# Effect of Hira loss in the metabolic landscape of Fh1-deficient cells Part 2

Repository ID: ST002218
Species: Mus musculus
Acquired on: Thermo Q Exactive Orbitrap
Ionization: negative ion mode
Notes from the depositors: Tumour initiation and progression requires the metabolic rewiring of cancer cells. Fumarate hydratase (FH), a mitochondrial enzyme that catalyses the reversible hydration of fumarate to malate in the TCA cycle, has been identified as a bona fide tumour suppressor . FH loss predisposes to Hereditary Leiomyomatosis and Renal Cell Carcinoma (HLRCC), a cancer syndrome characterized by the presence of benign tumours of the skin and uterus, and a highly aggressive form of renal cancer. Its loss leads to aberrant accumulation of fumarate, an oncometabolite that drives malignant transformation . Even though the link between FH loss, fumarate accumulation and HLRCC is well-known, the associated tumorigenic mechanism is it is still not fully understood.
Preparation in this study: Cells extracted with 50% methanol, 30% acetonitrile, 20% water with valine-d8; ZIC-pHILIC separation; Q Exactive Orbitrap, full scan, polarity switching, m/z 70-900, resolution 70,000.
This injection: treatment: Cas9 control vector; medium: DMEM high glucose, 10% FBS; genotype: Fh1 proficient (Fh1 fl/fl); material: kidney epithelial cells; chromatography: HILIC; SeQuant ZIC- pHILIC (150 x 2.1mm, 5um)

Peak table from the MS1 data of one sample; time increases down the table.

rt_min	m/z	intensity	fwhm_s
9.87	144.111	2.7e5	127
9.87	127.051	1.7e5	15
9.87	228.064	1.6e5	13
9.87	394.147	1.6e5	13
9.87	668.269	1.4e5	10
9.87	145.123	1.4e5	80
9.87	169.123	1.1e5	28
9.87	264.161	8.3e4	33
9.89	154.056	1.8e5	25
9.89	428.216	9.6e4	19
9.89	95.980	8.3e4	33
9.89	154.082	7.6e4	13
9.91	354.073	1.7e5	21
9.91	131.046	1.4e5	13
9.91	154.057	1.4e5	15
9.91	219.167	9.4e4	29
9.91	175.061	8.1e4	36
9.91	301.059	7.7e4	21
9.91	670.239	7.5e4	8
9.93	143.556	3.0e5	9
9.93	545.223	2.9e5	11
9.93	622.219	1.1e5	10
9.95	413.135	6.8e5	11
9.95	392.195	1.4e5	23
9.95	307.080	9.1e4	25
9.97	348.097	1.4e5	13
9.97	217.049	1.1e5	33
9.97	371.137	9.4e4	25
9.97	567.205	9.3e4	9
9.97	419.204	8.3e4	15
9.97	131.071	7.3e4	36
10.00	365.116	7.3e5	10
10.00	310.102	3.4e5	11
10.00	159.066	2.0e5	128
10.00	499.208	1.6e5	11
10.00	125.097	1.5e5	35
10.00	219.187	1.1e5	24
10.00	386.098	7.2e4	6
10.02	98.025	7.1e5	16
10.02	255.009	1.9e5	11
10.02	576.204	1.7e5	9
10.02	521.190	9.2e4	9
10.04	290.092	9.6e5	11
10.04	89.025	9.3e5	14
10.04	365.150	2.8e5	16
10.04	229.083	2.7e5	31
10.04	496.118	1.4e5	9
10.04	207.938	1.2e5	8
10.04	148.005	8.6e4	13
10.04	294.180	7.8e4	19
10.06	239.014	6.0e5	10
10.06	420.119	3.8e5	10
10.06	450.103	2.3e5	9
10.06	263.082	1.6e5	11
10.06	370.016	9.9e4	8
10.06	253.988	7.5e4	25
10.06	229.072	7.5e4	40
10.08	84.009	5.2e5	119
10.08	285.064	3.3e5	11
10.08	227.971	1.4e5	10
10.08	466.168	1.3e5	16
10.08	155.071	8.5e4	10
10.08	335.075	7.5e4	15
10.10	281.978	2.0e5	10
10.10	297.056	1.6e5	11
10.10	530.189	9.8e4	10
10.10	194.906	8.9e4	14
10.10	435.174	8.6e4	11
10.10	279.007	7.5e4	6
10.12	214.071	1.5e5	32
10.12	176.044	1.1e5	19
10.12	331.114	8.4e4	18
10.14	206.047	1.2e5	9
10.14	154.070	1.0e5	11
10.16	276.064	4.0e5	6
10.16	334.106	1.4e5	6
10.16	90.971	9.1e4	21
10.16	298.046	7.4e4	13
10.18	325.126	6.5e5	11
10.18	300.131	4.5e5	10
10.18	322.114	2.7e5	10
10.18	219.164	1.3e5	39
10.18	487.153	1.1e5	5
10.18	245.078	9.8e4	9
10.18	152.072	8.6e4	40
10.18	385.117	8.0e4	9
10.20	327.141	5.6e5	10
10.20	319.027	2.3e5	10
10.20	176.056	2.1e5	21
10.20	292.059	1.7e5	10
10.20	383.194	1.7e5	7
10.20	239.129	1.0e5	40
10.23	457.168	2.7e5	7
10.23	379.131	2.4e5	11
10.23	504.146	1.1e5	6
10.23	191.129	1.1e5	28
10.25	73.030	7.0e5	14
10.25	84.009	5.9e5	29
10.25	145.080	5.6e5	5
10.25	128.055	5.2e5	5
